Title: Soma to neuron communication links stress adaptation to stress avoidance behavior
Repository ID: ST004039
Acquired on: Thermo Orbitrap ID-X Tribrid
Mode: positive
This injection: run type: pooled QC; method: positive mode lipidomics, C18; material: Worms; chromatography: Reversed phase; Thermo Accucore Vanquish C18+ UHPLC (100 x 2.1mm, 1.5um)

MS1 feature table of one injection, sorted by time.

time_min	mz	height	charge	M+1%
20.93	854.7285	3.3e5	-	-
20.96	1009.8977	7.2e5	-	-
20.96	464.3219	1.7e5	-	-
20.98	865.7248	6.0e5	-	-
20.98	778.7646	5.8e5	1	46
20.98	1022.9066	4.3e5	1	53
20.98	575.5030	2.9e5	-	-
20.98	541.4503	1.7e5	-	-
21.03	879.7403	6.3e5	-	-
21.03	979.8500	2.0e5	-	-
21.11	895.8514	1.0e6	-	-
21.11	866.8022	9.9e5	-	-
21.11	867.7408	4.8e5	1	72
21.13	953.8348	1.3e6	-	-
21.13	1010.9112	1.1e6	1	89
21.13	968.8632	1.0e6	-	-
21.13	909.8645	6.7e5	1	48
21.13	1024.9257	6.2e5	1	74
21.13	909.8086	1.8e5	-	-
21.16	894.7902	4.2e5	-	-
21.19	888.7553	8.9e5	-	-
21.19	894.7604	2.7e5	-	-
21.19	603.5346	1.7e5	-	-
21.21	902.7700	7.9e5	-	-
21.21	907.7715	4.9e5	1	45
21.21	952.8576	3.8e5	-	-
21.24	896.8055	3.5e5	1	68
21.26	916.8922	8.0e5	-	-
21.26	910.8215	7.5e5	1	53
21.26	921.7872	3.8e5	-	-
21.26	746.5626	2.7e5	-	-
21.29	1026.9420	6.9e5	-	-
21.29	1038.9412	3.0e5	1	77
21.29	884.8051	2.7e5	-	-
21.29	702.5360	2.6e5	-	-
21.31	968.8638	1.2e6	1	67
21.31	966.8473	1.0e6	1	70
21.31	923.8829	8.5e5	1	32
21.31	937.8966	7.6e5	1	43
21.31	895.7722	4.8e5	1	40
21.31	835.7938	1.7e5	-	-
21.34	980.8613	7.4e5	1	75
21.34	540.4469	4.2e5	-	-
21.34	905.7764	3.6e5	-	-
21.34	909.7875	3.6e5	1	52
21.34	905.8936	2.9e5	-	-
21.36	872.8064	1.4e6	1	59
21.36	424.3633	2.6e5	-	-
21.36	846.7901	2.3e5	1	63
21.36	439.3822	1.6e5	-	-
21.36	716.5516	1.6e5	-	-
21.39	886.8222	1.1e6	1	73
21.39	898.8217	6.0e5	1	80
21.39	912.8377	5.6e5	1	56
21.39	935.8033	5.1e5	-	-
21.39	556.4418	4.5e5	1	35
21.39	584.4731	3.6e5	-	-
21.39	924.8368	3.4e5	1	43
21.39	834.7907	3.1e5	-	-
21.39	644.4943	3.1e5	-	-
21.39	764.7492	2.1e5	-	-
21.39	970.9137	1.6e5	-	-
21.39	981.8895	1.5e5	-	-
21.41	848.8065	1.4e6	1	57
21.41	982.8788	8.4e5	1	57
21.41	1040.9571	5.7e5	1	59
21.41	614.4836	4.9e5	-	-
21.41	628.4993	2.8e5	-	-
21.41	329.2468	2.2e5	-	-
21.44	951.9100	6.3e5	1	37
21.44	672.5257	2.6e5	-	-
21.44	266.2437	2.4e5	-	-
21.44	315.2312	1.9e5	-	-
21.44	252.2281	1.6e5	-	-
21.47	860.8063	1.1e6	1	70
21.47	836.8059	9.3e5	1	47
21.47	994.8796	5.8e5	1	85
21.49	958.9148	1.2e6	1	56
21.49	882.8393	4.5e5	-	-
21.49	923.8026	1.6e5	1	85
21.52	900.8377	1.8e6	1	66
21.52	914.8530	1.8e6	1	61
21.52	850.8219	1.6e6	1	64
21.52	972.9309	8.3e5	1	71
21.52	526.4312	6.7e5	-	-
21.52	979.9390	3.6e5	-	-
21.52	765.5775	3.5e5	1	33
21.52	1008.8940	3.1e5	1	56
21.52	502.3164	2.2e5	-	-
21.52	949.8193	1.7e5	-	-
21.52	1054.9733	1.7e5	1	100
21.52	921.9029	1.6e5	-	-
21.54	1042.9731	1.3e6	1	67
21.54	928.8687	9.5e5	1	71
21.54	996.8947	5.9e5	1	90
21.54	986.9465	4.9e5	1	68
21.54	512.4156	4.4e5	-	-
21.54	926.8527	3.7e5	1	77
21.54	480.3957	3.0e5	-	-
21.54	940.8693	2.3e5	1	51
